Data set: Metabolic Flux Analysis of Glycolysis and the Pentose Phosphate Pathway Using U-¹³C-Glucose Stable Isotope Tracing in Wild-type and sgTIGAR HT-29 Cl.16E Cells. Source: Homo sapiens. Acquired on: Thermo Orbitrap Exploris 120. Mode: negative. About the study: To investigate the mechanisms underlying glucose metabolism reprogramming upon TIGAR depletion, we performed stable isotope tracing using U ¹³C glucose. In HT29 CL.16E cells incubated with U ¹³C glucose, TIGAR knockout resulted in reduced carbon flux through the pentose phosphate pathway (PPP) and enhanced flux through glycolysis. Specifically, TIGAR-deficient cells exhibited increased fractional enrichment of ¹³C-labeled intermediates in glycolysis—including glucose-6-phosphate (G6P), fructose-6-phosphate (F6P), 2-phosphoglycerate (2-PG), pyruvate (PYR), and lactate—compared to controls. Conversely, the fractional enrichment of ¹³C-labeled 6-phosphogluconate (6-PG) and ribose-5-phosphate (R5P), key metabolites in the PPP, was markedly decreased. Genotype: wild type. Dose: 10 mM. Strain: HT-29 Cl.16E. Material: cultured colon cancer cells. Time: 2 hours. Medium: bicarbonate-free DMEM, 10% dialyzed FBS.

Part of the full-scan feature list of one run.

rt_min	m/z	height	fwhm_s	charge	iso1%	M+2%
5.39	72.0172	5.4e5	2	-	-	-
5.39	605.0587	3.4e5	1	-	-	-
5.39	502.0554	3.0e5	2	1	45	-
5.39	189.0041	2.4e5	4	-	-	-
5.39	126.9687	2.3e5	3	-	-	-
5.40	291.0632	1.5e6	2	-	-	-
5.40	311.0384	1.2e6	2	-	-	-
5.40	195.0331	7.4e5	5	-	-	-
5.40	292.0665	6.8e5	3	-	-	-
5.40	486.0329	6.6e5	2	1	33	18
5.40	125.9653	6.0e5	4	-	-	-
5.40	332.0170	4.4e5	2	-	-	-
5.40	113.0155	4.3e5	4	-	-	-
5.40	84.9387	3.4e5	4	-	-	-
5.40	508.0151	3.3e5	3	-	-	-
5.40	445.0795	1.8e5	2	-	-	-
5.40	265.1479	1.8e5	2	-	-	-
5.40	265.0330	7.0e5	2	-	-	-
5.40	488.0396	5.8e5	2	-	-	-
5.40	312.0417	5.6e5	3	-	-	-
5.40	643.0597	4.0e5	2	1	46	-
5.40	346.9874	3.6e5	2	-	-	-
5.40	489.0429	3.1e5	2	-	-	-
5.40	248.9689	2.7e5	2	-	-	-
5.40	335.0271	2.5e5	2	-	-	-
5.40	293.0699	2.4e5	2	-	-	-
5.40	214.0208	2.3e5	3	-	-	-
5.40	203.0228	2.1e5	2	-	-	-
5.40	314.0485	2.0e5	2	-	-	-
5.40	491.0496	1.9e5	2	-	-	-
5.40	193.0264	1.8e6	2	-	-	-
5.40	115.9207	8.4e5	3	-	-	-
5.40	143.9758	6.9e5	3	-	-	-
5.40	231.9555	3.7e5	2	-	-	-
5.40	663.0340	3.5e5	2	1	25	-
5.40	666.0446	3.2e5	2	-	-	-
5.40	510.0216	3.1e5	2	-	-	-
5.40	641.0532	2.8e5	3	-	-	-
5.40	144.9792	2.8e5	3	-	-	-
5.40	490.0463	2.5e5	2	-	-	-
5.40	284.0541	2.5e5	2	-	-	-
5.40	99.9258	2.4e5	6	-	-	-
5.40	668.0512	2.0e5	2	-	-	-
5.40	336.0303	2.0e5	2	-	-	-
5.41	114.0198	1.9e6	2	-	-	-
5.41	307.1147	1.2e6	3	1	17	-
5.41	333.0204	1.1e6	3	-	-	-
5.41	334.0237	5.9e5	3	-	-	-
5.41	313.0451	2.8e5	2	-	-	-
5.41	348.9942	1.8e5	2	-	-	-
5.41	135.0210	2.0e5	2	-	-	-
5.41	259.0129	1.9e5	2	-	-	-
5.42	272.0541	2.6e5	2	-	-	-
5.42	236.0153	8.5e5	5	-	-	-
5.42	154.0122	5.9e5	5	1	7	-
5.42	231.0623	2.4e5	3	-	-	-
5.42	156.0189	2.1e5	4	-	-	-
5.42	261.0728	1.7e5	2	-	-	-
5.43	217.0078	1.3e6	2	1	11	27
5.43	647.2546	4.1e5	3	-	-	-
5.43	280.1038	3.9e5	2	1	15	-
5.43	238.0220	2.4e5	4	-	-	-
5.44	323.0287	5.8e5	3	-	-	-
5.44	644.2446	4.9e5	3	1	17	15
5.44	632.2043	4.7e5	3	1	28	8
5.44	357.1038	4.3e5	3	1	15	-
5.44	231.0234	2.1e5	2	-	-	-
5.44	143.9914	2.2e5	1	-	-	-
5.45	154.0622	4.8e5	3	1	8	-
5.45	318.0184	3.0e5	5	1	16	29
5.45	310.0770	4.2e5	2	1	10	-
5.45	239.0398	1.8e5	6	-	-	-
5.47	243.0623	2.9e5	2	1	10	-
5.47	199.0555	2.8e5	4	-	-	-
5.47	257.0780	2.0e5	2	1	11	-
5.48	116.9286	8.7e5	8	-	-	-
5.48	193.0354	3.3e5	3	1	7	-
5.49	469.0293	2.0e5	7	-	-	-
5.49	194.9058	1.4e6	9	-	-	-
5.49	128.0353	2.8e5	1	-	-	-
5.50	334.1257	7.5e5	3	1	13	-
5.51	203.0231	2.3e5	8	-	-	-
5.51	188.0564	2.3e5	2	1	10	-
5.52	305.0231	4.8e5	8	-	-	-
5.52	223.0200	3.1e5	8	-	-	-
5.52	410.9874	2.1e5	6	1	13	-
5.53	387.0262	3.3e5	8	-	-	-
5.53	174.0408	1.0e6	1	1	10	11
5.53	143.9915	6.2e5	7	-	-	-
5.53	272.8832	1.8e5	9	-	-	-
5.54	88.0404	4.0e5	6	-	-	-
5.54	119.9470	1.7e5	8	-	-	-
5.54	73.0295	1.7e6	1	-	-	-
5.55	115.0037	2.0e5	1	-	-	-
5.55	75.0362	4.7e5	1	-	-	-
5.56	121.0327	2.8e5	1	-	-	-
5.57	239.1150	2.9e5	3	-	-	-
5.57	174.0164	2.6e5	2	-	-	-
5.57	154.0622	2.4e5	2	-	-	-
5.57	221.0043	2.4e5	2	-	-	-
5.57	201.9969	1.9e5	2	-	-	-
5.57	75.0362	1.5e6	2	-	-	-
5.57	99.0088	1.3e6	2	1	8	24
5.57	74.0329	1.3e6	2	-	-	-
5.57	76.0396	3.9e5	2	-	-	-
5.58	120.0294	1.3e6	2	-	-	-
5.58	132.0303	5.7e5	1	-	-	-
5.58	280.0204	1.8e5	2	-	-	-
5.58	258.0384	9.9e5	2	1	11	-
5.58	134.8947	8.7e5	4	-	-	-
5.58	171.0064	5.9e5	2	-	-	-
5.58	343.0911	5.9e5	2	1	11	-
5.58	352.0565	3.5e5	2	-	-	-
5.58	216.9445	3.2e5	1	-	-	-
5.58	306.0766	2.5e5	2	-	-	-
5.59	111.0088	1.4e6	2	-	-	-
5.59	78.9590	5.5e5	4	-	-	-
5.59	130.0874	3.3e5	28	-	-	-
5.59	196.0365	3.2e5	2	-	-	-
5.59	87.0088	1.9e5	2	-	-	-
5.59	270.9317	1.8e5	1	-	-	-
5.59	273.9417	1.8e5	2	-	-	-
5.59	111.0200	8.8e5	2	-	-	-
5.59	631.0661	7.0e5	2	2	46	-
5.59	168.9894	4.9e5	11	-	-	-
5.59	229.0119	4.7e5	2	-	-	-
5.59	643.0608	3.4e5	2	2	68	-
5.59	634.5778	3.0e5	2	1	53	-
5.59	196.8949	2.7e5	2	-	-	-
5.59	558.0644	2.6e5	2	1	45	-
5.59	136.8917	2.5e5	9	-	-	-
5.59	328.9372	2.4e5	1	-	-	-
5.59	628.5578	2.4e5	2	-	-	-
5.59	571.0956	2.2e5	2	-	-	-
5.59	652.0572	2.2e5	2	-	-	-
5.59	960.1004	2.1e5	2	2	98	-
5.59	305.0419	1.8e5	2	-	-	-
5.59	946.5997	1.7e5	2	-	-	-
5.59	201.0255	1.9e6	9	-	-	-
5.59	302.5335	1.5e6	2	2	26	-
5.59	306.5469	9.9e5	2	-	-	-
5.59	305.5436	7.9e5	2	2	41	-
5.59	632.0696	7.6e5	2	2	47	-
5.59	684.0516	5.5e5	1	-	-	-
5.59	641.1013	5.4e5	2	1	15	29
5.59	705.9996	5.2e5	1	-	-	-
5.59	494.0470	5.2e5	2	1	18	-
5.59	563.0687	4.9e5	2	-	-	-
5.59	692.0784	3.6e5	1	-	-	-
5.59	718.0873	3.3e5	3	-	-	-
5.59	642.0574	3.2e5	2	2	46	-
5.59	690.0720	3.0e5	1	-	-	-
5.59	714.0256	2.8e5	1	-	-	-
5.59	323.0286	2.8e5	2	-	-	-
5.59	151.5198	2.6e5	1	-	-	-
5.59	309.0552	2.6e5	1	-	-	-
5.59	158.9391	2.4e5	2	-	-	-
5.59	738.0615	2.4e5	3	-	-	-
5.59	655.0550	2.3e5	2	-	-	-
5.59	211.0013	2.2e5	2	-	-	-
5.59	694.0475	2.1e5	2	1	64	-
5.59	712.0197	2.1e5	1	-	-	-
5.59	956.5885	2.1e5	2	2	85	-
5.59	500.0669	2.0e5	2	-	-	-
5.59	224.0234	1.9e5	2	-	-	-
5.59	950.6133	1.8e5	2	2	91	-
5.59	949.6093	1.8e5	2	-	-	-
5.59	953.5776	1.8e5	2	-	-	-
5.60	203.0866	1.2e6	2	-	-	-
5.60	633.0727	7.8e5	2	-	-	-
5.60	201.0710	5.5e5	2	-	-	-
5.60	112.0517	5.0e5	4	-	-	-
5.60	639.0468	4.4e5	2	2	45	-
5.60	639.0927	4.3e5	2	1	37	-
5.60	644.0298	4.1e5	2	1	33	-
5.60	89.0244	3.9e5	11	-	-	-
5.60	271.9261	3.6e5	1	-	-	-
5.60	656.0584	3.4e5	3	1	52	-
5.60	112.0122	3.3e5	2	-	-	-
5.60	654.0514	3.0e5	2	-	-	-
5.60	502.0738	2.7e5	2	-	-	-
5.60	748.0149	2.6e5	3	-	-	-
5.60	195.0331	2.5e5	2	-	-	-
5.60	173.0091	2.5e5	2	-	-	-
5.60	168.9812	2.4e5	2	-	-	-
5.60	197.0398	2.4e5	2	-	-	-
5.60	114.0561	2.2e5	8	-	-	-
5.60	192.0231	2.2e5	2	-	-	-
5.60	113.0155	1.9e5	2	-	-	-
5.60	161.0456	1.9e5	4	-	-	-
5.60	645.5684	1.8e5	2	2	81	-
5.60	713.0340	1.8e5	3	-	-	-
5.60	650.0375	8.5e5	3	1	23	-
5.60	160.0251	7.1e5	1	-	-	-
5.60	96.9696	6.9e5	2	-	-	-
5.60	710.0609	5.8e5	3	1	23	-
5.60	658.0649	5.5e5	3	-	-	-
5.60	740.0681	3.9e5	4	1	31	-
5.60	85.0043	3.2e5	2	-	-	-
5.60	282.0384	2.6e5	4	-	-	-
